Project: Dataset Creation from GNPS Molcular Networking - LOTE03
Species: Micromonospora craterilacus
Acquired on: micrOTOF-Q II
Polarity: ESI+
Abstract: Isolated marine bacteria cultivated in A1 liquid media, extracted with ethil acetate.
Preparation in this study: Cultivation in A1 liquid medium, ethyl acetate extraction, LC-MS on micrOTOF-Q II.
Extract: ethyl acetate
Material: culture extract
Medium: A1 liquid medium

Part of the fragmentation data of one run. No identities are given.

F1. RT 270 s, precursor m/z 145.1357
113.0331 999
112.0222 861
126.0419 226
115.0579 186
103.0404 178
97.0089 170
127.0359 150
111.0418 125
99.0237 117
98.0062 109
104.0496 109
116.9731 32

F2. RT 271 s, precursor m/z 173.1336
130.0677 999
103.0569 436
102.0448 337
105.0445 273
95.0523 221
114.0389 189
126.0853 147
113.0339 53
116.9731 42
132.0933 42

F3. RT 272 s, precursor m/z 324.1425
324.1459 999
110.0872 240
121.0405 225
307.1189 197
96.0427 182
138.0936 161
279.1130 135
322.1241 135
139.1152 126
143.0805 120
277.1149 109
288.0769 109
93.0459 107
304.0983 107
305.0933 101
280.0516 90
264.0740 86
101.0795 84
287.0996 81
307.8613 81
140.0937 77
98.0349 75
105.0663 75
115.0404 73
130.0735 73
111.0463 71
289.1124 71
295.0776 71

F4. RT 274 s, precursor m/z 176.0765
130.0678 999
103.0542 823
102.0486 165
131.0695 156
105.0527 112
158.0622 96
104.0510 74
128.0494 64
159.0592 45
108.0752 45
133.0662 41
136.0583 34
106.0647 31
113.0397 29
121.0752 28
107.0555 26
137.1075 24
119.0545 23
93.0468 21
149.1003 21
118.0560 20

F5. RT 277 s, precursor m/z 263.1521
95.0629 999
123.0819 740
130.0687 740
261.1125 603
120.0432 412
133.0507 397
100.0677 359
243.1071 359
213.1696 336
154.0866 328
106.0707 275
154.0247 267
117.0732 259
103.0609 244
115.0611 236
216.0377 221
98.0558 214
136.0394 214
144.0678 168
101.0732 153
95.0002 122
106.0061 122
105.0487 114
96.9989 92
104.9863 92
128.0993 76
117.9208 69
97.0910 61

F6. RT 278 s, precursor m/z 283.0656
123.0809 999
130.0683 924
110.0701 798
120.0503 786
122.0738 540
265.1068 520
266.0902 452
159.0660 406
109.0788 376
124.0843 365
267.1217 300
103.0580 285
131.0756 262
158.0681 258
268.1130 239
93.0428 220
95.0667 186
138.0601 175
101.0160 171
118.0615 167
154.1264 167
108.0565 156
257.1548 148
280.8046 144
96.0599 141
107.0556 129
166.0536 129
145.0822 122

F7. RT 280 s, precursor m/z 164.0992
105.0671 999
109.0609 190
98.0614 177
103.0621 167
104.0577 153
118.0681 144
74.8956 121

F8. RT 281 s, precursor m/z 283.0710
130.0672 999
265.0660 450
123.0791 410
122.0728 398
158.0667 289
159.0749 212
110.0752 190
103.0657 160
94.0557 155
266.1036 149
268.1129 134
117.0544 126
257.1408 91
120.0526 83
131.0793 81
93.0551 80
91.0579 74
146.0553 74
267.1694 74
92.0519 69
96.0392 63
124.0796 60
195.0980 60
95.0196 57
95.0677 57
111.0396 54
139.0540 54
97.0685 51

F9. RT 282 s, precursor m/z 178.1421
130.0689 999
103.0549 642
131.0692 630
121.0694 507
108.0804 504
178.1416 356
135.0972 272
120.0804 247
93.0605 200
107.0643 185
91.0533 174
104.0524 168
105.0589 168
158.0632 146
109.0781 140
97.0773 130
102.0472 129
119.0717 97
94.0577 95
134.0943 90
136.1021 84
129.0571 81
106.0637 80
136.0604 75
83.9935 71
95.0662 69
118.0775 62
115.0498 61

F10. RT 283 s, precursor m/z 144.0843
113.0295 999
112.0247 993
144.0822 320
115.0529 254
103.0499 151
131.0548 120
100.0290 97
117.0716 97
98.0130 94
99.0361 88
126.0356 77
90.0474 63
114.0345 23

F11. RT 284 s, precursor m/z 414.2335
270.1424 999
396.2035 437
277.1279 389
386.2295 373
414.2367 367
287.1953 351
110.0625 308
283.1065 248
108.0482 243
369.2054 243
404.7474 243
103.0529 238
118.0914 238
278.0870 227
396.3752 227
367.0998 221
272.1426 216
284.1214 216
412.1969 216
281.1010 211
285.1502 211
299.0277 211
296.0969 200
309.1302 200
269.1583 189
342.2150 189
374.2137 189
326.1573 184

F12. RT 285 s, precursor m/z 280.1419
164.0991 999
121.0543 791
280.1394 556
120.0499 547
130.0650 271
123.0614 211
117.0613 210
122.0608 199
103.0536 177
119.0342 160
264.1144 145
265.0978 145
94.0346 141
108.0361 129
149.0823 106
278.1274 103
133.0509 88
99.0504 87
152.1055 78
137.0700 75
136.0797 73
178.0811 73
278.1938 73
104.0523 72
150.0358 72
97.0725 67
165.0947 66
97.0123 63

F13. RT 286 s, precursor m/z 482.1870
412.1412 999
413.1465 801
438.1681 653
435.1392 463
394.1423 399
439.1606 273
438.2903 254
418.1546 243
312.0349 239
309.9881 224
410.1346 220
480.1828 205
289.0404 201
271.0272 190
368.1473 190
284.0666 182
373.1407 179
462.1663 179
330.0901 175
355.0711 175
385.0621 175
270.0396 171
328.0970 171
421.0258 171
437.1707 171
269.0087 167
289.1355 167
369.2984 167

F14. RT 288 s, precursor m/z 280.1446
164.0985 999
121.0533 840
120.0445 698
117.0509 284
108.0462 265
130.0667 257
122.0580 230
149.0737 219
94.0398 201
123.0709 197
96.0517 127
99.0425 102
103.0543 95
93.0291 78
107.0465 66
119.0530 60
150.0664 57
165.1101 57
162.0735 54
124.0663 52
261.1013 47
154.0728 40
264.0974 38
118.0719 38
97.0743 36
138.0958 36
152.1042 36
190.9846 32

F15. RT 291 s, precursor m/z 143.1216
113.0250 999
112.0290 613
114.0364 502
102.0486 233
115.0629 227
97.0076 202
94.0593 196
116.0757 153
115.9969 80
126.9210 43

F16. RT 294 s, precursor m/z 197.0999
98.0618 999
107.0548 236
129.0996 184
117.0516 177
97.0799 162
147.0567 159
100.0584 155
197.1033 151
124.9629 133
99.0551 129
130.0693 129
115.0415 118
111.0494 114
122.0134 103
124.1092 96
125.1003 85
118.8360 81
112.0968 66
113.0867 59
98.9165 55
115.9161 33

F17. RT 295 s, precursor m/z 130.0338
112.0277 999
114.0280 261
113.0307 165
117.1197 85

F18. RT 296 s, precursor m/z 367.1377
367.1404 999
331.1210 119
303.1104 114
291.1154 109
278.0916 108
130.0570 96
365.1039 89
106.0692 77
289.1023 77
348.1624 71
279.1739 69
349.1228 66
277.1244 64
150.0695 57
111.1045 55
281.0893 55
347.1046 50
98.0590 49
118.1279 49
297.0508 49
92.0542 47
309.1618 47
97.0830 46
259.0659 46
365.2446 46
94.0393 44
115.0773 43
284.0019 43

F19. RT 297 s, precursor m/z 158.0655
130.0667 999
103.0518 761
102.0431 456
95.0429 167
104.0664 167
96.9987 164
94.0485 129
138.0856 122
115.0557 119
129.0560 106
128.0425 103
131.0714 87
108.9702 55
125.0021 55
102.1222 42
102.9653 35
101.9788 32

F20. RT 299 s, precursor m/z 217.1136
103.0539 999
130.0654 445
104.0538 203
158.0648 167
115.0529 156
102.0473 143
131.0701 100
91.0511 84
117.0553 53
116.0505 51
146.0611 40
119.0449 34
107.0499 31
109.0741 27
132.0443 27
106.0875 25
200.0612 23
194.9828 22
105.0982 21
118.0695 21
139.0949 21
144.0825 20

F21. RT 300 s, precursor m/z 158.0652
103.0571 999
130.0717 819
102.0458 380
131.0752 265
104.0666 250
142.0516 230
77.0270 210
115.0518 190
117.0668 155
130.8227 55

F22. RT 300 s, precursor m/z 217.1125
103.0537 999
130.0676 628
104.0515 194
158.0655 153
115.0546 86
131.0675 67
132.0481 58
129.0390 57
91.0513 53
146.0631 51
128.0514 44
105.0539 39
102.0478 37
107.0823 28
118.0585 26
89.0369 23

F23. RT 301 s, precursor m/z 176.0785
130.0667 999
103.0545 688
102.0471 221
158.0668 109
129.0544 97
128.0473 84
104.0593 82
131.0745 55
132.1086 36
107.0803 33
105.0824 21
104.9727 21
118.0594 21
92.0545 20

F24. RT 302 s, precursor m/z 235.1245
130.0672 999
103.0545 784
158.0668 340
128.0512 226
146.0647 178
115.0571 172
104.0519 115
131.0700 105
129.0536 70
132.0472 62
118.0667 54
117.0607 45
159.0684 44
102.0471 44
91.0506 41
116.0585 33

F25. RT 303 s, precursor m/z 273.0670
112.0250 999
117.0520 960
109.0635 789
253.1009 644
107.0684 605
158.0867 605
213.1125 605
102.1160 578
115.0495 513
132.0829 486
271.1655 486
110.0438 473
271.0845 473
108.0447 460
138.0661 434
132.0202 421
130.0381 368
91.0498 171
260.0753 171
97.9927 158
114.0680 118

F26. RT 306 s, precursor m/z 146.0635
146.0632 999
117.0499 286
89.0354 272
91.0459 166
118.0648 162
128.0586 90
90.0387 85
104.0464 85
92.0457 83
114.0266 77
119.0452 77
113.0340 72
104.0940 59
93.1042 56
101.1009 20

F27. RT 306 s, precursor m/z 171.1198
98.0925 999
97.0629 845
114.0877 273
95.0636 186
114.0578 177
115.0429 110
100.0849 106
109.0453 103
111.0769 103
146.0967 99
113.0624 96
126.0992 78
129.0565 73
143.1215 73
131.0586 69
115.0999 67
123.1151 55
99.0964 23

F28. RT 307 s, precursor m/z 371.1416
281.0943 999
282.1009 863
291.1114 512
369.1671 476
351.1484 451
283.0982 424
309.1256 368
101.0571 268
281.2014 248
292.1447 236
263.0862 232
269.1150 224
352.1296 208
96.0410 204
316.1115 204
254.0810 200
333.1191 200
129.0761 192
245.0653 192
146.0583 188
299.1077 168
353.1990 168
280.0518 164
139.0817 160
355.1575 160
130.0662 156
284.2053 156
311.1644 156

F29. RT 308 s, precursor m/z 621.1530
507.1667 999
508.1593 325
489.1319 242
387.1642 239
273.0509 233
386.1494 179
428.0659 148
387.0476 143
452.1583 137
97.9865 132
453.1086 127
362.1250 116
450.0700 116
291.0685 114
490.1671 114
390.1495 112
522.1174 112
385.1779 104
314.0807 101
405.0668 101
391.1458 98
509.1249 96
330.0329 91
392.1657 90
454.1438 90
103.0592 81
301.1617 80
432.2398 80

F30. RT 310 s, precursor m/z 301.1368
301.1405 999
130.0666 263
283.1226 189
144.0863 96
285.2543 96
103.0537 91
114.0856 75
280.0154 70
281.1029 68
118.0655 65
268.0882 65
143.0847 63
93.0422 61
104.0647 61
277.0928 60
299.1645 60
97.0589 58
115.0527 56
128.0658 56
284.1025 56
106.0502 54
125.0602 53
282.0121 51
110.9894 49
283.7485 47
275.1130 44
285.0585 44
98.0411 28
